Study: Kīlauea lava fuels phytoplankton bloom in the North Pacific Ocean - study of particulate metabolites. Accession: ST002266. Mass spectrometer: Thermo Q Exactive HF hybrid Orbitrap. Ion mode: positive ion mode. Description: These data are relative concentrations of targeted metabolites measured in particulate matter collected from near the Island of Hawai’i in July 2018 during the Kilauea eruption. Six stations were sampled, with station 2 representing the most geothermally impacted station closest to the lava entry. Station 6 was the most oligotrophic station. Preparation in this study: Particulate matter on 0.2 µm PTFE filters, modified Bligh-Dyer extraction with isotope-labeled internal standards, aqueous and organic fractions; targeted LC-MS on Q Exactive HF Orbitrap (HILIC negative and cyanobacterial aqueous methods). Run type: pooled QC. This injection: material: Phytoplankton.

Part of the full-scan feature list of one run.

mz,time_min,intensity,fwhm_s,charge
95.0496,13.33,8.3e4,2,-
94.5459,13.34,1.1e5,2,-
111.0206,13.35,3.8e5,6,-
442.7574,13.35,3.2e4,101,-
95.0496,13.36,8.3e4,4,-
103.9559,13.36,2.4e5,4,-
205.0172,13.37,1.8e5,305,-
91.0296,13.37,1.2e5,2,-
197.0202,13.37,4.2e4,7,-
214.9862,13.40,5.3e4,62,-
111.5219,13.40,3.3e4,4,-
222.5991,13.40,4.7e4,6,-
144.9708,13.40,4.3e4,2,-
392.8303,13.40,3.7e4,53,-
94.5462,13.41,1.0e5,4,-
144.9938,13.41,5.1e4,6,-
95.0496,13.42,7.4e4,4,-
131.0351,13.42,3.7e4,11,-
197.0201,13.43,3.4e4,3,-
111.0206,13.43,3.6e5,1,-
111.5220,13.43,3.5e4,4,-
214.9426,13.44,3.9e5,390,-
144.9680,13.44,3.9e4,17,-
214.0641,13.44,3.1e4,15,-
111.0206,13.45,3.5e5,2,-
222.5989,13.47,4.4e4,3,-
111.0206,13.47,3.7e5,4,-
103.9559,13.48,2.4e5,12,-
95.0496,13.50,7.4e4,4,-
122.5384,13.50,3.3e4,5,-
94.5462,13.51,9.0e4,6,-
340.3575,13.51,3.3e4,3,-
91.0296,13.52,1.4e5,23,-
111.5222,13.52,4.1e4,16,-
222.6006,13.52,4.0e4,3,-
419.3158,13.55,4.3e4,9,-
95.0496,13.56,6.7e4,7,-
111.0206,13.56,3.8e5,2,-
129.5358,13.56,3.2e4,5,-
102.0412,13.57,4.7e4,19,-
